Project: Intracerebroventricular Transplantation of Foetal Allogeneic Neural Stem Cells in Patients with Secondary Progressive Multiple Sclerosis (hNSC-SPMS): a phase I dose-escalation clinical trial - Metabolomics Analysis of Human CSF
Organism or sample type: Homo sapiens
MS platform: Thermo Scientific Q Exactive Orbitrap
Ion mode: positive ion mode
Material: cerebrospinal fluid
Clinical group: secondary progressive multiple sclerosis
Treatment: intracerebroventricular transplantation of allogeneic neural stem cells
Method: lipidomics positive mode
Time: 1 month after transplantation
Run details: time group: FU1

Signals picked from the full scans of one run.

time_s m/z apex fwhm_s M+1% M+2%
11 164.921 3.2e5 9 - -
11 329.007 2.2e5 6 - -
11 384.118 2.1e5 7 - -
11 344.985 1.7e5 6 - -
12 248.999 3.0e5 10 - -
12 192.044 2.5e5 11 - -
12 239.149 2.3e5 7 - -
12 338.921 2.3e5 7 - -
13 444.788 3.3e5 11 - -
13 380.813 2.7e5 10 - -
13 584.750 2.7e5 10 - -
13 460.820 2.7e5 10 - -
13 487.109 2.6e5 24 - -
13 504.744 1.7e5 7 - -
14 273.167 3.1e5 16 - -
14 478.703 2.4e5 7 - -
14 540.851 2.3e5 11 - -
14 642.708 2.1e5 7 - -
14 356.968 1.8e5 9 - -
17 436.801 3.3e5 9 - -
17 332.923 3.0e5 9 - -
17 876.623 3.0e5 7 - -
17 434.804 3.0e5 7 - -
17 412.756 2.9e5 7 - -
17 738.658 2.8e5 7 - -
17 898.671 2.8e5 6 - -
17 852.578 2.7e5 7 - -
17 450.837 2.7e5 7 - -
17 756.711 2.6e5 7 - -
17 772.571 2.6e5 7 - -
17 474.882 2.6e5 9 - -
17 494.760 2.6e5 6 - -
17 646.786 2.5e5 7 - -
17 506.825 2.5e5 12 - -
17 472.885 2.5e5 9 - -
17 796.618 2.4e5 7 - -
17 922.714 2.4e5 7 - -
17 532.841 2.2e5 7 - -
17 306.906 2.2e5 9 - -
17 946.759 2.2e5 7 - -
17 448.840 2.1e5 7 - -
17 576.762 2.1e5 7 - -
17 554.888 2.0e5 6 - -
17 516.807 2.0e5 7 - -
17 376.845 1.8e5 7 - -
17 414.753 1.7e5 7 - -
18 496.930 3.3e5 10 - -
18 866.753 3.2e5 7 - -
18 780.756 3.0e5 9 - -
18 438.971 3.0e5 11 - -
18 518.804 2.8e5 9 - -
18 890.798 2.6e5 7 - -
18 542.849 2.4e5 10 - -
18 948.758 2.2e5 7 - -
18 438.773 2.2e5 7 - -
18 970.804 2.2e5 7 - -
18 231.120 2.2e5 9 - -
18 886.804 2.1e5 9 - -
18 498.926 2.1e5 7 - -
18 622.853 2.0e5 7 - -
18 414.926 2.0e5 9 - -
18 600.807 2.0e5 7 - -
18 582.752 1.9e5 11 - -
18 528.788 1.9e5 10 - -
18 578.933 1.8e5 7 - -
18 470.830 1.8e5 12 - -
18 588.828 1.7e5 7 - -
18 165.014 1.7e5 14 - -
18 413.005 1.5e5 11 - -
19 912.846 3.3e5 7 - -
19 524.794 3.2e5 11 - -
19 154.059 3.1e5 10 - -
19 210.050 3.1e5 11 - -
19 520.974 3.0e5 11 - -
19 606.797 2.9e5 10 - -
19 552.916 2.9e5 11 - -
19 152.022 2.9e5 7 - -
19 386.829 2.7e5 12 - -
19 832.839 2.7e5 9 - -
19 207.015 2.6e5 7 - -
19 482.867 2.5e5 9 - -
19 774.881 2.5e5 9 - -
19 275.146 2.3e5 9 - -
19 588.962 2.3e5 5 - -
19 634.919 2.3e5 9 - -
19 402.887 2.3e5 11 - -
19 748.756 2.2e5 9 - -
19 506.912 2.2e5 5 - -
19 910.848 2.1e5 9 - -
19 484.864 2.0e5 11 - -
19 602.977 2.0e5 9 - -
19 277.105 1.9e5 9 - -
19 624.851 1.9e5 9 - -
19 312.988 1.9e5 11 - -
19 149.019 1.6e5 7 - -
21 564.896 3.2e5 11 - -
21 340.072 3.2e5 5 - -
21 389.041 3.2e5 10 - -
21 508.935 3.1e5 5 - -
21 355.083 2.9e5 7 - -
21 690.797 2.9e5 10 - -
21 627.022 2.8e5 5 - -
21 772.802 2.7e5 10 - -
21 936.889 2.6e5 9 - -
21 688.800 2.6e5 10 - -
21 646.896 2.3e5 9 - -
21 566.893 2.2e5 9 - -
21 552.833 2.0e5 9 - -
21 342.931 1.8e5 5 - -
22 694.985 3.2e5 5 - -
22 633.150 3.1e5 21 62 -
22 368.946 3.1e5 12 - -
22 426.931 3.0e5 10 - -
22 231.664 3.0e5 7 - -
22 762.932 3.0e5 5 - -
22 616.992 3.0e5 5 - -
22 948.983 2.6e5 6 - -
22 395.028 2.4e5 6 - -
22 555.000 2.2e5 5 - -
22 698.995 2.2e5 5 - -
22 452.986 2.2e5 5 - -
22 530.872 2.2e5 5 - -
22 366.866 2.0e5 5 - -
22 218.917 1.4e5 6 - -
23 500.992 2.9e5 6 - -
23 472.940 2.8e5 5 - -
23 582.995 2.7e5 6 - -
23 228.022 2.6e5 10 - -
23 805.042 2.6e5 6 - -
23 530.899 2.6e5 5 - -
23 554.917 2.5e5 5 - -
23 418.989 2.4e5 7 - -
23 390.936 2.4e5 5 - -
23 222.146 2.4e5 5 - -
23 286.860 2.3e5 6 - -
23 441.224 2.0e5 7 - -
23 664.998 1.8e5 6 - -
23 636.945 1.8e5 5 - -
23 184.977 1.7e5 6 - -
23 410.791 1.5e5 5 - -
24 226.904 3.1e5 6 - -
24 341.034 1.9e5 6 - -
24 277.177 1.7e5 7 - -
24 423.214 1.7e5 6 - -
24 361.036 1.0e5 5 - -
25 575.105 2.8e5 27 47 44
25 264.193 1.8e5 4 - -
25 286.996 1.6e5 19 - -
25 399.178 1.6e5 7 - -
25 236.162 1.6e5 6 - -
25 287.017 1.4e5 6 - -
25 649.123 1.3e5 14 - -
25 304.962 1.1e5 9 - -
25 334.235 1.0e5 5 - -
25 258.980 7.8e4 6 - -
25 204.993 7.6e4 46 - -
27 501.086 2.8e5 18 40 -
28 271.226 6.5e4 10 - -
28 211.169 6.0e4 11 - -
28 302.974 6.0e4 42 - -
28 297.006 4.5e4 14 - -
28 335.125 4.5e4 19 - -
28 614.953 4.4e4 15 - -
29 397.201 3.2e5 4 - -
29 295.117 2.5e5 5 - -
29 657.018 2.2e5 16 30 -
29 426.987 2.1e5 32 - -
29 135.080 1.8e5 5 - -
29 846.440 1.4e5 4 - -
29 488.300 8.8e4 6 - -
29 598.977 8.0e4 18 - -
29 516.974 8.0e4 19 - -
29 427.068 7.4e4 14 - -
29 650.124 6.7e4 14 - -
29 680.980 5.5e4 16 - -
29 413.090 5.2e4 14 - -
30 575.016 3.2e5 18 27 -
30 508.990 2.3e5 23 - -
30 739.021 1.6e5 14 34 -
30 300.289 1.4e5 8 - -
30 288.030 8.2e4 25 - -
30 821.023 8.0e4 13 - -
30 345.988 5.8e4 29 - -
30 754.998 5.7e4 13 - -
30 272.258 5.4e4 5 - -
30 762.983 5.2e4 14 - -
30 844.986 5.0e4 11 - -
30 229.180 4.8e4 8 - -
30 451.002 4.0e4 24 - -
32 363.955 7.7e4 37 - -
32 192.138 7.1e4 8 - -
32 147.113 7.1e4 16 - -
32 304.008 5.8e4 29 - -
32 262.177 5.6e4 9 - -
32 360.958 5.3e4 36 - -
32 193.159 5.3e4 8 - -
32 617.004 5.1e4 16 - -
32 154.084 4.3e4 33 - -
32 507.094 4.3e4 14 - -
32 445.957 3.6e4 13 - -
33 353.069 1.4e5 8 - -
33 672.995 8.9e4 18 - -
34 206.027 1.6e5 46 - -
34 228.268 1.2e5 8 - -
34 241.141 1.0e5 8 - -
34 222.005 1.0e5 48 - -
34 187.148 5.1e4 8 - -
34 223.169 3.8e4 11 - -
35 590.993 1.4e5 19 - -
35 535.001 6.2e4 18 - -
35 415.052 4.2e4 11 - -
37 288.992 1.5e5 33 - -
37 452.998 9.0e4 20 - -
37 299.138 7.7e4 6 - -
37 607.252 7.3e4 16 - -
37 225.148 6.1e4 8 - -
37 370.995 5.8e4 27 - -
37 505.198 2.9e4 9 - -
38 429.047 2.8e5 6 28 22
38 415.127 1.7e5 11 - -
38 183.011 5.4e4 40 - -
38 391.091 5.2e4 5 - -
38 435.055 4.6e4 5 - -
38 489.224 4.0e4 11 - -
38 487.280 3.9e4 6 - -
38 457.198 3.5e4 9 - -
38 202.056 3.3e4 9 - -
38 368.999 2.8e4 19 - -
38 184.133 2.3e4 11 - -
39 327.008 7.7e4 6 - -
39 367.041 7.4e4 8 - -
39 286.037 6.9e4 6 - -
39 301.012 6.8e4 6 - -
39 345.059 5.7e4 9 - -
39 287.034 5.6e4 6 - -
39 348.990 5.3e4 5 - -
39 397.141 4.4e4 11 - -
39 369.262 2.9e4 8 - -
41 345.046 1.7e5 8 34 23
41 279.030 1.3e5 6 - -
41 331.188 1.1e5 6 - -
41 339.042 8.8e4 10 - -
41 367.028 5.6e4 6 - -
41 221.117 5.2e4 8 - -
41 361.024 4.7e4 9 - -
41 449.032 4.2e4 5 - -
42 128.107 4.5e4 40 - -
43 209.153 5.0e4 14 - -
43 269.247 3.2e4 13 - -
43 264.172 3.2e4 13 - -
43 294.243 3.1e4 33 - -
43 237.185 2.7e4 37 - -
44 362.957 5.5e4 38 - -
44 357.050 5.3e4 13 - -
44 156.102 3.3e4 38 - -
44 642.210 3.2e4 31 - -
46 359.056 3.1e5 6 27 -
46 266.069 3.1e5 6 - -
46 329.126 3.1e5 9 - -
46 282.050 3.0e5 6 - -
46 285.117 3.0e5 9 - -
46 284.121 3.0e5 7 - -
46 271.048 2.9e5 7 - -
46 338.108 2.6e5 7 - -
46 333.118 2.6e5 6 - -
46 331.105 2.5e5 9 - -
46 397.083 2.1e5 6 33 -
46 228.021 2.1e5 7 - -
46 265.089 1.8e5 6 - -
46 334.116 1.7e5 6 - -
46 249.057 1.6e5 7 - -
46 286.099 1.6e5 6 - -
46 266.087 1.5e5 7 - -
46 359.119 1.5e5 6 - -
46 229.019 1.5e5 7 - -
46 251.037 1.4e5 5 - -
46 287.097 1.4e5 6 - -
46 137.719 1.3e5 6 - -
46 375.030 1.2e5 6 - -
46 209.011 1.1e5 9 - -
46 252.035 1.1e5 7 - -
46 302.057 1.0e5 6 - -
46 230.981 1.0e5 9 - -
46 343.088 1.0e5 7 - -
46 288.078 9.9e4 5 - -
46 253.016 8.9e4 9 - -
46 230.000 8.7e4 9 - -
46 230.998 7.6e4 6 - -
46 357.139 7.5e4 7 - -
46 270.068 7.4e4 6 - -
46 210.990 7.1e4 6 - -
46 268.088 7.1e4 6 - -
46 208.031 6.9e4 6 - -
46 419.077 6.6e4 7 - -
46 289.076 6.5e4 6 - -
46 419.065 6.3e4 6 - -
46 241.074 6.0e4 18 - -
46 254.014 5.7e4 6 - -
46 308.116 5.6e4 7 - -
46 271.065 5.4e4 11 - -
46 209.029 5.1e4 5 - -
46 360.151 4.6e4 6 - -
46 284.029 4.5e4 6 - -
46 371.316 3.4e4 32 - -
46 206.175 3.3e4 32 - -
46 568.999 3.2e4 23 - -
46 670.242 3.0e4 16 - -
46 157.097 2.8e4 37 - -
47 135.080 2.5e5 8 - -
47 501.295 1.0e5 5 - -
47 180.978 8.5e4 53 - -
47 515.274 6.5e4 10 - -
47 471.018 6.4e4 33 - -
47 133.065 6.3e4 8 - -
47 543.307 4.9e4 9 - -
47 486.995 4.8e4 36 - -
47 500.300 4.2e4 5 - -
47 705.211 4.1e4 37 - -
47 516.295 4.0e4 6 - -
47 612.165 4.0e4 13 - -
47 277.106 3.7e4 9 - -
47 508.189 3.5e4 28 - -
47 553.021 3.5e4 31 - -
47 127.929 3.4e4 5 - -
47 230.175 3.4e4 31 - -
47 169.133 3.4e4 28 - -
47 263.127 3.3e4 8 - -
48 488.300 2.0e5 9 29 -
48 516.332 1.7e5 8 29 -
48 504.296 1.6e5 9 37 -
48 167.048 1.5e5 61 - -
48 529.291 1.5e5 10 30 -
48 490.280 1.3e5 10 41 -
48 183.098 4.9e4 40 - -
48 513.006 4.4e4 31 - -
48 448.117 3.7e4 32 - -
48 188.176 3.0e4 36 - -
48 271.226 2.9e4 23 - -
49 300.289 1.6e5 9 - -
49 206.077 1.1e5 62 - -
49 455.253 9.1e4 6 - -
49 202.129 6.8e4 66 - -
49 199.039 4.6e4 58 - -
49 255.193 4.5e4 6 - -
49 191.085 4.3e4 5 - -
49 517.291 3.6e4 9 - -
51 222.055 7.9e4 61 - -
51 243.119 4.8e4 38 - -
51 197.128 3.3e4 38 - -
51 348.039 3.2e4 29 - -
52 281.952 6.2e4 43 - -
52 204.090 4.9e4 58 - -
52 186.149 3.2e4 37 - -
52 185.128 3.1e4 37 - -
53 389.015 1.1e5 35 35 32
53 404.993 7.1e4 46 - -
53 431.004 6.1e4 32 - -
53 269.247 4.8e4 21 - -
53 328.321 4.2e4 14 - -
53 203.093 3.6e4 29 - -
53 427.068 2.9e4 12 - -
53 183.113 2.6e4 17 - -
53 214.144 2.1e4 8 - -
54 353.069 6.9e4 9 - -
54 280.954 3.9e4 35 - -
54 443.253 3.7e4 9 - -
54 431.315 3.3e4 5 - -
54 242.089 2.5e4 21 - -
54 263.985 1.9e4 8 - -
56 142.035 1.8e5 65 14 -
56 183.061 1.2e5 76 - -
56 335.125 1.1e5 8 - -
56 158.012 9.7e4 38 - -
56 198.989 4.4e4 40 - -
56 179.076 4.4e4 36 - -
56 160.045 4.1e4 35 - -
56 261.131 2.8e4 18 - -
57 200.201 4.6e4 6 - -
57 489.224 3.4e4 17 - -
57 280.263 3.2e4 8 - -
57 364.979 2.2e4 16 - -
58 228.269 1.4e5 9 - -
58 486.095 7.5e4 7 - -
58 457.199 3.0e4 10 - -
58 320.256 2.7e4 7 - -
58 381.167 2.6e4 16 - -
58 200.113 2.4e4 21 - -
58 420.970 1.8e4 8 - -
60 301.141 1.5e5 9 - -
60 318.240 6.3e4 12 - -
60 221.087 4.4e4 63 - -
60 209.081 4.2e4 14 - -
60 325.023 4.0e4 36 - -
60 397.141 3.7e4 16 - -
60 225.072 3.6e4 33 - -
60 184.133 2.5e4 18 - -
61 241.036 7.0e4 82 - -
61 202.056 4.3e4 21 - -
61 505.198 3.1e4 14 - -
61 503.085 2.7e4 18 - -
